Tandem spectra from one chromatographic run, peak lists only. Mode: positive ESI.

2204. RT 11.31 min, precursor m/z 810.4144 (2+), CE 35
{"msms": [[666.0524,182],[680.0491,704],[681.1238,131],[722.3615,92],[723.0887,141],[736.3599,999],[737.0622,812],[788.0778,257],[793.4791,106],[801.4254,75],[802.0551,150],[994.4384,72],[1065.4255,129],[1066.5156,80],[1164.4684,280],[1165.4731,172],[1221.5339,103],[1222.4758,94]]}

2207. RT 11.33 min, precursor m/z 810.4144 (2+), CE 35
{"msms": [[666.1481,217],[680.1312,795],[681.0854,117],[722.4019,77],[723.0208,134],[736.3481,595],[737.0624,999],[788.1762,204],[793.7795,94],[802.0549,820],[994.4158,58],[1065.4734,112],[1066.4823,75],[1164.4031,260],[1165.4863,195],[1166.5085,56],[1221.5275,99],[1222.5759,100]]}

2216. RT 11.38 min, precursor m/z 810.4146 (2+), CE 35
{"msms": [[666.0059,158],[679.7556,315],[680.6346,393],[722.3618,79],[723.0981,91],[736.5728,999],[737.4869,224],[787.9485,133],[788.9763,66],[793.1453,49],[793.9655,50],[801.7726,141],[994.3873,60],[1065.3865,84],[1164.4910,212],[1165.5310,128],[1221.5144,79],[1222.5009,49]]}

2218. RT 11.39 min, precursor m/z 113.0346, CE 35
{"msms": [[69.0478,112],[69.9996,858],[71.0861,540],[85.0065,836],[91.9522,136],[95.0560,999],[96.0011,782],[100.9259,50]]}

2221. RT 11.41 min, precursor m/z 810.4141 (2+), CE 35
{"msms": [[666.0750,226],[680.0407,868],[681.0600,201],[722.6302,198],[736.3809,999],[737.0538,817],[738.0263,61],[787.8331,161],[788.6186,142],[793.1795,100],[801.8105,245],[994.4011,69],[1065.4429,112],[1066.4957,81],[1164.4746,336],[1165.4141,181],[1221.5435,120],[1222.5464,79]]}

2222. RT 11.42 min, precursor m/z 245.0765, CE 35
{"msms": [[113.0153,999],[227.1108,26]]}

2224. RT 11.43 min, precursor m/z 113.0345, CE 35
{"msms": [[57.0885,45],[68.9455,123],[69.9959,850],[71.0534,683],[83.0230,66],[84.1028,26],[85.0269,999],[95.0491,757],[96.0259,963],[96.8653,27]]}

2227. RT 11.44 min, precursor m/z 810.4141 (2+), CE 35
{"msms": [[665.8432,110],[666.5149,130],[679.8626,479],[680.5671,396],[722.6031,195],[736.3943,999],[737.0463,836],[787.8931,131],[788.5814,124],[793.0496,75],[793.8741,69],[801.7556,213],[1065.4221,123],[1066.4531,62],[1164.4597,318],[1165.5480,149],[1221.4518,128],[1222.4818,87]]}

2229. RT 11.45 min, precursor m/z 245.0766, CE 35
{"msms": [[113.0446,999],[227.1340,32]]}

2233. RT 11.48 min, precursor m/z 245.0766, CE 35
{"msms": [[113.0241,999],[227.1331,45]]}

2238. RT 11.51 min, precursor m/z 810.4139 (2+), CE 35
{"msms": [[665.8251,96],[666.5165,134],[679.7863,435],[680.5002,513],[722.2939,94],[723.0875,149],[736.3561,999],[737.1323,851],[787.9309,117],[788.5627,136],[801.7802,241],[1065.3667,125],[1066.5171,73],[1164.4666,274],[1165.4860,180],[1166.4775,75],[1221.5056,118],[1222.5630,84]]}

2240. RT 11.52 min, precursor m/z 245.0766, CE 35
{"msms": [[113.0808,999],[227.1005,29]]}

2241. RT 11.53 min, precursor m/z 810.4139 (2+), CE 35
{"msms": [[666.1299,163],[680.1407,572],[681.0658,96],[722.6672,134],[736.6686,999],[737.5353,194],[788.2927,148],[793.2987,44],[802.1175,607],[803.0434,44],[994.4152,45],[1065.4863,76],[1066.4606,62],[1164.4568,181],[1165.4858,149],[1166.5193,46],[1221.4948,71],[1222.5482,71]]}

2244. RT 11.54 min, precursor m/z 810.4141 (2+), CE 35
{"msms": [[665.8524,181],[666.6125,145],[679.7784,491],[680.5251,558],[722.3459,126],[723.1686,157],[727.6949,98],[736.2838,999],[736.8930,700],[737.5308,406],[787.7449,131],[788.4466,131],[801.6622,230],[994.3469,83],[1065.4541,123],[1164.4492,344],[1165.4960,219],[1221.5542,146]]}

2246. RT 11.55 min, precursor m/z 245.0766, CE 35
{"msms": [[113.1217,999]]}

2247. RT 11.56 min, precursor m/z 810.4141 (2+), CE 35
{"msms": [[666.1347,155],[666.9605,46],[679.7853,231],[680.5504,418],[722.7623,129],[736.6807,999],[737.6545,198],[788.1902,123],[788.9158,52],[801.7736,280],[802.5077,390],[1065.4709,74],[1066.4597,62],[1164.4136,140],[1165.4005,193],[1166.4990,57],[1221.5474,56],[1222.5099,94]]}

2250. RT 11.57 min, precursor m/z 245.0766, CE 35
{"msms": [[113.0533,999]]}

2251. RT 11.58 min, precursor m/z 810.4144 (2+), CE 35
{"msms": [[665.8744,81],[666.5612,89],[680.1054,515],[681.0960,77],[722.6094,120],[736.5928,999],[737.5447,189],[788.1127,142],[793.5599,68],[801.8948,155],[994.3376,44],[1065.4530,73],[1066.4531,36],[1164.4470,189],[1165.4772,105],[1166.4388,35],[1221.4907,80],[1222.4974,51]]}

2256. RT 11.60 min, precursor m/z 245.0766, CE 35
{"msms": [[113.1140,999]]}

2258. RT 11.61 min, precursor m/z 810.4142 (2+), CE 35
{"msms": [[666.0685,134],[680.0690,464],[681.0450,118],[722.6843,145],[736.5683,999],[737.5257,199],[788.1242,139],[789.0079,42],[793.1438,55],[801.7592,125],[994.4050,42],[1065.4238,80],[1066.4280,46],[1164.4381,196],[1165.5376,117],[1166.5386,46],[1221.4968,84],[1222.5928,44]]}

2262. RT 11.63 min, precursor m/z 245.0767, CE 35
{"msms": [[113.0639,999]]}

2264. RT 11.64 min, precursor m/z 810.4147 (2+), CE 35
{"msms": [[665.8013,134],[666.5656,128],[680.0769,910],[681.0945,130],[722.5641,200],[723.5457,84],[736.3235,999],[737.0958,942],[738.0245,73],[787.8252,145],[788.5540,184],[793.2288,97],[801.8913,261],[1065.4030,143],[1164.4636,328],[1165.5537,226],[1221.5432,129],[1222.5494,98]]}

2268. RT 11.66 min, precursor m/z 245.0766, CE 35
{"msms": [[96.0386,187],[97.0877,862],[113.8422,162],[115.0213,280],[116.0624,142],[132.9804,715],[182.0534,70],[188.9459,37],[199.2453,59],[201.0278,94],[208.9369,187],[216.2087,169],[217.0993,195],[226.1057,214],[227.0884,999],[228.2109,121],[235.7466,174],[236.9920,44]]}

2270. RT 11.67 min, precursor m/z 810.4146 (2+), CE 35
{"msms": [[666.1061,222],[679.8528,505],[680.6180,487],[722.3226,148],[723.1215,113],[727.9063,86],[736.2579,999],[736.9277,879],[737.5751,315],[787.8303,144],[788.5587,130],[794.1461,94],[801.8449,235],[1065.3923,158],[1164.4019,306],[1165.4524,263],[1221.4423,136],[1222.5132,93]]}

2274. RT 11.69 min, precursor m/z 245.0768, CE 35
{"msms": [[113.0690,999]]}

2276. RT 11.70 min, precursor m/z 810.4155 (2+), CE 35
{"msms": [[666.0974,185],[680.0101,819],[680.9401,152],[722.4128,112],[723.0283,113],[736.3402,999],[737.0577,841],[737.9981,77],[787.8336,161],[788.4675,109],[793.5930,119],[801.7399,214],[1065.4835,146],[1164.4912,289],[1165.4673,176],[1166.4261,78],[1221.5684,112],[1222.5637,71]]}

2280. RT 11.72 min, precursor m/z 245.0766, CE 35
{"msms": [[113.0347,999]]}

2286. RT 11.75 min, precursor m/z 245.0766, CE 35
{"msms": [[113.0568,999]]}

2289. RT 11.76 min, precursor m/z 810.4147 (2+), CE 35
{"msms": [[456.1663,32],[666.0469,163],[680.0164,517],[680.9733,55],[722.6121,115],[736.5850,999],[737.4474,77],[787.8926,107],[788.6311,78],[793.6434,48],[801.9584,425],[994.4067,38],[1065.4294,80],[1066.3523,47],[1164.4160,205],[1165.4709,106],[1221.5444,79],[1222.5563,74]]}

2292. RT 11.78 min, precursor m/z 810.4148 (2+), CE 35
{"msms": [[665.8178,123],[666.5526,106],[680.1200,894],[681.0699,115],[722.3860,114],[723.1474,158],[727.6411,62],[736.3868,959],[737.1072,999],[788.0856,243],[793.5478,102],[801.8045,220],[1065.4496,118],[1066.4565,66],[1164.4751,296],[1165.5071,214],[1221.5970,131],[1222.6506,84]]}

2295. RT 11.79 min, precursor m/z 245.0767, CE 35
{"msms": [[113.0007,999],[133.0807,20],[147.1293,25],[198.9544,89],[201.0626,25],[217.1270,43],[226.9557,261]]}

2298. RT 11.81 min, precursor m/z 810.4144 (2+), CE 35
{"msms": [[665.8912,94],[666.5573,85],[680.0574,507],[681.0062,112],[722.3741,66],[722.9911,76],[736.5624,999],[737.5218,222],[788.0845,159],[793.1619,69],[801.8521,163],[994.4058,51],[1065.4543,82],[1066.4719,49],[1164.4343,222],[1165.5051,121],[1221.4686,82],[1222.5408,49]]}

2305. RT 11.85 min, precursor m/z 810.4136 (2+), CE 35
{"msms": [[665.8135,108],[666.5035,145],[679.7918,466],[680.5322,507],[722.3644,106],[722.9827,113],[727.9564,85],[736.3764,999],[737.0833,913],[787.7852,125],[788.4927,160],[793.5438,111],[801.7560,236],[1065.4158,153],[1066.4187,79],[1164.4534,328],[1165.5010,235],[1221.5270,128]]}

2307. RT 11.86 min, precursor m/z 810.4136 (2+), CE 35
{"msms": [[666.1653,195],[680.1310,627],[681.0386,177],[723.0095,144],[736.7003,999],[737.5234,311],[788.2534,124],[788.9984,80],[793.9485,67],[801.7983,307],[802.4955,498],[1065.4216,81],[1066.4805,82],[1164.5153,180],[1165.4501,226],[1166.4567,74],[1221.5527,69],[1222.5104,94]]}

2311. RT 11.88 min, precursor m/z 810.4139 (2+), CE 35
{"msms": [[666.1091,149],[680.0579,508],[681.0148,117],[722.3489,78],[723.0325,93],[727.7469,51],[736.5622,999],[737.5504,207],[788.0887,165],[789.1277,45],[801.7242,144],[994.3892,43],[1065.4243,61],[1066.4888,50],[1164.4912,206],[1165.5251,119],[1221.4215,85],[1222.5190,45]]}

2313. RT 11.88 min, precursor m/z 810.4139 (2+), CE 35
{"msms": [[665.8091,76],[666.5295,128],[679.8581,279],[680.5464,517],[722.7750,182],[736.3320,417],[737.0664,999],[788.2221,182],[788.9016,57],[801.8027,302],[802.4703,409],[1065.4467,90],[1066.4161,70],[1164.4672,201],[1165.5399,213],[1166.5503,52],[1221.4645,73],[1222.5452,85]]}

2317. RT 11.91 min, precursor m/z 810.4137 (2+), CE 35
{"msms": [[665.8348,69],[666.4989,92],[680.0374,520],[681.0527,115],[722.6675,130],[727.6210,44],[736.5904,999],[737.5135,191],[788.1179,143],[793.1917,63],[802.0077,120],[994.3650,43],[1065.4446,91],[1164.4462,216],[1165.4723,115],[1166.4957,44],[1221.4775,87],[1222.5569,49]]}

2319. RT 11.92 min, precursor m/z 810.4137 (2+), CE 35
{"msms": [[665.8630,67],[666.5162,123],[680.2264,592],[681.0698,103],[722.8085,129],[736.6957,999],[737.4934,270],[788.2678,148],[788.9689,76],[801.7878,286],[802.4991,423],[1065.4932,79],[1066.4177,57],[1164.4438,154],[1165.4893,198],[1166.5457,57],[1221.5602,66],[1222.5557,69]]}

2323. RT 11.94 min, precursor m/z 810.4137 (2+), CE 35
{"msms": [[666.1252,115],[679.7837,261],[680.5989,308],[722.6406,120],[736.6263,999],[737.5901,152],[787.8728,93],[788.5909,85],[793.7042,45],[801.8815,157],[994.3967,38],[1065.4149,77],[1066.4358,39],[1164.4548,194],[1165.4894,137],[1166.5317,46],[1221.4797,85],[1222.5421,51]]}

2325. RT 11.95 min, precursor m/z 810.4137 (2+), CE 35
{"msms": [[665.7849,78],[666.5484,145],[679.7869,241],[680.4744,554],[723.0344,168],[736.4680,615],[737.1417,999],[788.3680,193],[789.1669,54],[793.6310,80],[802.1098,771],[803.0019,86],[1065.4314,83],[1066.4509,101],[1164.4957,218],[1165.5244,248],[1221.3909,69],[1222.4558,127]]}

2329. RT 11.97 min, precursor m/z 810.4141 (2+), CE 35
{"msms": [[665.8539,105],[666.6142,123],[679.8273,420],[680.6391,537],[722.5406,208],[736.2939,905],[737.1974,999],[787.8333,153],[788.5563,126],[794.0794,71],[802.0197,213],[994.3331,74],[1065.3729,139],[1066.3949,81],[1164.4468,287],[1165.5037,167],[1221.5315,114],[1222.5393,95]]}

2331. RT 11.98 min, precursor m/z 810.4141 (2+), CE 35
{"msms": [[665.8651,66],[666.5403,135],[680.1478,670],[680.9109,115],[722.3436,58],[723.0459,130],[736.3226,474],[737.0737,999],[788.5458,171],[793.6741,61],[802.0884,654],[1065.4901,102],[1066.4470,76],[1164.4817,209],[1165.4470,165],[1166.5032,69],[1221.5321,90],[1222.4998,80]]}

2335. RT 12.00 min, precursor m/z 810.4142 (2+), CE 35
{"msms": [[666.0654,142],[679.8789,343],[680.5350,266],[681.5195,42],[722.6153,164],[736.5657,999],[737.5546,230],[788.0305,153],[789.0685,49],[793.2044,59],[801.7429,156],[1065.4587,80],[1066.4324,47],[1164.4661,187],[1165.4540,118],[1166.4955,43],[1221.4951,76],[1222.4764,54]]}

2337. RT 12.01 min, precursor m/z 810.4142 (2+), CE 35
{"msms": [[666.1187,155],[680.1367,607],[681.0539,97],[722.7600,146],[736.6259,999],[737.4905,248],[788.2160,153],[788.9920,59],[794.0526,51],[801.7979,359],[802.5278,280],[1065.3683,90],[1066.4558,72],[1164.5114,218],[1165.4932,171],[1166.5002,56],[1221.5940,85],[1222.5183,65]]}

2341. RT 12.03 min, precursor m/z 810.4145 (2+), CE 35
{"msms": [[665.7935,75],[666.4318,58],[679.8423,275],[680.5669,294],[722.6669,122],[727.7426,39],[736.6071,999],[737.5539,159],[787.8505,74],[788.7229,99],[793.0842,55],[801.7650,117],[1065.3687,69],[1066.5142,47],[1164.4601,172],[1165.5851,122],[1221.5217,73],[1222.5413,48]]}

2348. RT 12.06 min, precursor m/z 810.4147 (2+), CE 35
{"msms": [[666.0767,212],[667.1089,74],[679.7905,474],[680.6227,494],[722.6187,215],[736.3537,999],[737.0645,915],[738.0511,70],[788.1188,302],[793.5775,103],[801.8631,238],[994.4239,68],[1065.3940,108],[1066.4462,66],[1164.4694,311],[1165.4683,200],[1221.4016,116],[1222.4482,110]]}

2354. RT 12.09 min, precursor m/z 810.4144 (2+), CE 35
{"msms": [[665.8895,97],[666.5302,78],[679.8032,279],[680.5087,295],[722.4063,88],[723.0072,84],[736.5800,999],[737.5709,208],[787.9921,159],[788.9867,58],[793.1464,56],[794.0524,52],[801.7492,132],[1065.4767,89],[1066.4336,51],[1164.4581,213],[1165.4691,111],[1221.5690,89]]}

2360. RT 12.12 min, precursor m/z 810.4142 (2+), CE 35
{"msms": [[666.0764,134],[680.0672,538],[681.1390,84],[722.6512,127],[736.5621,999],[737.5324,235],[787.7964,75],[788.5294,98],[793.1838,52],[794.1286,45],[801.7190,141],[994.4116,40],[1065.3340,71],[1066.3860,41],[1164.3942,193],[1165.5046,127],[1221.5050,77],[1222.5452,44]]}

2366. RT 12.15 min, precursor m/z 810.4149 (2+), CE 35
{"msms": [[666.1087,138],[680.0510,535],[681.0582,109],[722.6213,135],[736.5779,999],[737.5176,206],[788.0578,175],[793.3035,53],[794.1185,37],[801.8558,163],[994.4179,46],[1065.4263,77],[1066.4669,48],[1164.4645,177],[1165.4529,139],[1166.5240,40],[1221.4546,82],[1222.5088,65]]}

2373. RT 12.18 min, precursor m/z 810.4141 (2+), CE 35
{"msms": [[666.0487,286],[680.0312,999],[681.0804,89],[722.4037,125],[723.0126,91],[727.6642,70],[736.2912,966],[736.9727,879],[788.1369,260],[793.1658,75],[801.9428,813],[994.4478,93],[1065.3582,164],[1066.4287,82],[1164.4165,359],[1165.5219,235],[1221.4348,150],[1222.5072,87]]}

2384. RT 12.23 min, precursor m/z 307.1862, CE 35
{"msms": [[176.0479,999]]}

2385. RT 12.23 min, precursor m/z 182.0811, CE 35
{"msms": [[136.1006,282],[165.0667,999]]}

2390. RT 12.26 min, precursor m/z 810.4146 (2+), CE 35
{"msms": [[666.0959,143],[679.8691,339],[680.6046,286],[722.6645,151],[736.5994,999],[737.6119,151],[788.0567,173],[789.0670,45],[793.1030,46],[794.1496,47],[801.7604,142],[994.4180,38],[1065.4237,80],[1066.5519,54],[1164.5104,187],[1165.4855,122],[1221.5519,99],[1222.5480,56]]}

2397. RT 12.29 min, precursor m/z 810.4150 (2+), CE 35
{"msms": [[665.8317,174],[666.5687,131],[679.7689,639],[680.4565,487],[722.3091,146],[723.0974,107],[736.3417,999],[737.0306,824],[787.8195,178],[788.6403,144],[793.6209,105],[801.7941,629],[802.5456,171],[994.3564,96],[1065.4584,209],[1164.4216,426],[1165.4766,221],[1221.4658,136]]}

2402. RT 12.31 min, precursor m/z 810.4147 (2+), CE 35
{"msms": [[666.0983,122],[680.0461,478],[681.0051,111],[722.3449,67],[723.0533,50],[736.5844,999],[737.6497,169],[788.0514,147],[793.2056,46],[793.9529,44],[801.7392,124],[802.5334,40],[994.4636,41],[1065.4384,74],[1066.4957,48],[1164.4879,196],[1165.4600,110],[1221.6763,66]]}

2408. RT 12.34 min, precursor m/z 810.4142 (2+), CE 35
{"msms": [[665.9572,111],[666.6456,96],[679.8635,500],[680.5502,451],[722.2913,113],[722.9663,138],[727.9356,104],[736.3496,968],[737.1085,999],[788.1027,259],[793.1212,112],[801.8176,248],[994.4255,83],[1065.3953,97],[1164.4802,254],[1165.4717,167],[1221.4487,116],[1222.4316,77]]}

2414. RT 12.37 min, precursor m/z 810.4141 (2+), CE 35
{"msms": [[666.0713,196],[680.0443,755],[680.9999,166],[722.6164,216],[727.6856,75],[736.3698,999],[737.0607,780],[738.0410,72],[788.0485,210],[793.5272,99],[801.4777,98],[802.0792,162],[994.5323,74],[1065.4790,126],[1164.4271,279],[1165.5212,181],[1221.4453,125],[1222.4513,92]]}

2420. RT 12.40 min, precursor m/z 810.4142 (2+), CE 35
{"msms": [[665.8413,165],[666.6850,121],[680.1039,857],[681.0527,141],[722.6299,203],[736.3555,941],[737.1269,999],[788.1338,253],[793.6550,89],[801.8867,224],[994.4057,70],[1065.4843,130],[1066.4182,91],[1164.4729,334],[1165.5349,179],[1166.4498,65],[1221.4075,94],[1222.4868,96]]}

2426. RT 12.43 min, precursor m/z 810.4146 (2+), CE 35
{"msms": [[666.0989,208],[680.0573,760],[681.0778,176],[722.6832,177],[728.1895,78],[736.3938,999],[737.1231,812],[787.8255,126],[788.5048,166],[793.2220,96],[801.7730,198],[994.4423,60],[1065.4152,105],[1066.4512,69],[1164.4880,286],[1165.4833,189],[1221.4889,121],[1222.6141,77]]}

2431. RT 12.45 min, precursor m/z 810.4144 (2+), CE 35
{"msms": [[665.8381,84],[666.5627,82],[679.7831,263],[680.4997,306],[722.3521,59],[723.0362,89],[736.6235,999],[737.5875,186],[787.9304,121],[788.6304,84],[793.6102,49],[801.9167,125],[1065.3726,91],[1066.3870,55],[1164.4316,186],[1165.5410,109],[1221.5073,74],[1222.5135,66]]}

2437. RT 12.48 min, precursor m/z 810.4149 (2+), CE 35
{"msms": [[666.0652,134],[680.0421,495],[681.0483,130],[722.5218,113],[723.2827,63],[727.7888,54],[736.5545,999],[737.5361,245],[788.0837,179],[793.1534,54],[801.7105,154],[994.3623,41],[1065.4319,92],[1066.4847,48],[1164.5377,174],[1165.4836,119],[1221.4998,91],[1222.5551,58]]}

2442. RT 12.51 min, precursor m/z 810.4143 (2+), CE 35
{"msms": [[666.0876,129],[680.0337,448],[680.9991,95],[722.6342,124],[736.5793,999],[737.3997,168],[738.0066,57],[787.9813,166],[788.9843,50],[793.1552,59],[801.7518,163],[994.4352,39],[1065.4105,92],[1164.4741,193],[1165.4910,103],[1166.4674,45],[1221.4177,71],[1222.4905,44]]}

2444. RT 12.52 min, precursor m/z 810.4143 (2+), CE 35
{"msms": [[666.1973,202],[680.0137,756],[681.0019,179],[722.6144,194],[736.3759,999],[737.0563,780],[737.9442,99],[788.1402,250],[793.3206,78],[794.2220,67],[801.7967,474],[802.5487,96],[994.4338,68],[1065.4600,112],[1066.4879,79],[1164.4629,321],[1165.5225,201],[1221.4844,118]]}

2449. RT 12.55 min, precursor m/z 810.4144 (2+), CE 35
{"msms": [[665.8363,78],[666.5566,72],[679.8253,258],[680.4637,258],[681.4571,42],[722.6088,109],[736.5857,999],[737.6024,146],[788.0794,147],[793.5638,66],[801.7828,144],[1065.4478,71],[1066.4913,44],[1164.4084,160],[1165.5168,108],[1166.5645,41],[1221.4993,71],[1222.4739,49]]}

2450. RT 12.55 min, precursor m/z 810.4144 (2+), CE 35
{"msms": [[666.0641,125],[679.8517,271],[680.6705,280],[722.6559,123],[736.5994,999],[737.5919,184],[787.8543,93],[788.5571,82],[793.0800,48],[801.7913,251],[802.5477,72],[1065.4318,89],[1066.4758,44],[1164.4579,175],[1165.5281,107],[1166.5049,43],[1221.5305,81],[1222.5199,44]]}

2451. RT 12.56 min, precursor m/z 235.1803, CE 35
{"msms": [[86.0801,900],[87.0838,393],[151.0825,114],[166.0951,999],[200.0688,21],[218.1677,30],[221.1398,33]]}

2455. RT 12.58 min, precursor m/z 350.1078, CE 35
{"msms": [[171.0821,124],[180.0856,34],[288.9986,28],[314.9235,34],[331.2046,27],[332.2315,171],[332.8485,999]]}

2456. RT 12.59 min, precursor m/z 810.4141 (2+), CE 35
{"msms": [[665.8304,92],[666.5803,128],[679.8468,336],[680.5214,529],[722.7113,186],[736.3511,504],[737.0163,999],[788.2718,207],[793.6644,70],[801.8996,512],[802.5634,292],[1065.4296,94],[1066.4282,82],[1164.3928,232],[1165.5410,218],[1166.5061,67],[1221.5117,92],[1222.4902,86]]}

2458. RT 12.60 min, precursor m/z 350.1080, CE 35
{"msms": [[171.1128,133],[180.1054,33],[315.0191,27],[331.1602,22],[332.1347,137],[332.8386,999]]}

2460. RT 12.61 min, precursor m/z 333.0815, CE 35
{"msms": [[127.0538,26],[153.0771,21],[171.0590,999],[314.9756,139]]}

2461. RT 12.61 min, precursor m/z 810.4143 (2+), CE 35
{"msms": [[665.8454,100],[666.4827,139],[679.8939,531],[680.6395,444],[722.5942,214],[736.3848,999],[737.0276,925],[737.9453,85],[788.0494,302],[793.2446,94],[801.7931,223],[994.4080,70],[1065.4585,115],[1066.4980,77],[1164.4583,269],[1165.4409,161],[1166.4659,67],[1221.6211,129]]}

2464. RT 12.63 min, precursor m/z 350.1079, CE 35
{"msms": [[171.0555,110],[180.1028,29],[315.0379,23],[332.7264,999]]}

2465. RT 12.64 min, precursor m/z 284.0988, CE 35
{"msms": [[152.0386,999]]}

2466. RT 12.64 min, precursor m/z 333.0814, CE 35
{"msms": [[127.1077,22],[171.0453,999],[314.9211,129]]}

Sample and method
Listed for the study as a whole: Jatropha curcas, blank sample
Mass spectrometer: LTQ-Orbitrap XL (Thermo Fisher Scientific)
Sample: dev stage: stage 1 (female flower-buds); isolate: KDRI2022_SE15_JC0001; tissue: fruit; organism: Jatropha curcas
Project: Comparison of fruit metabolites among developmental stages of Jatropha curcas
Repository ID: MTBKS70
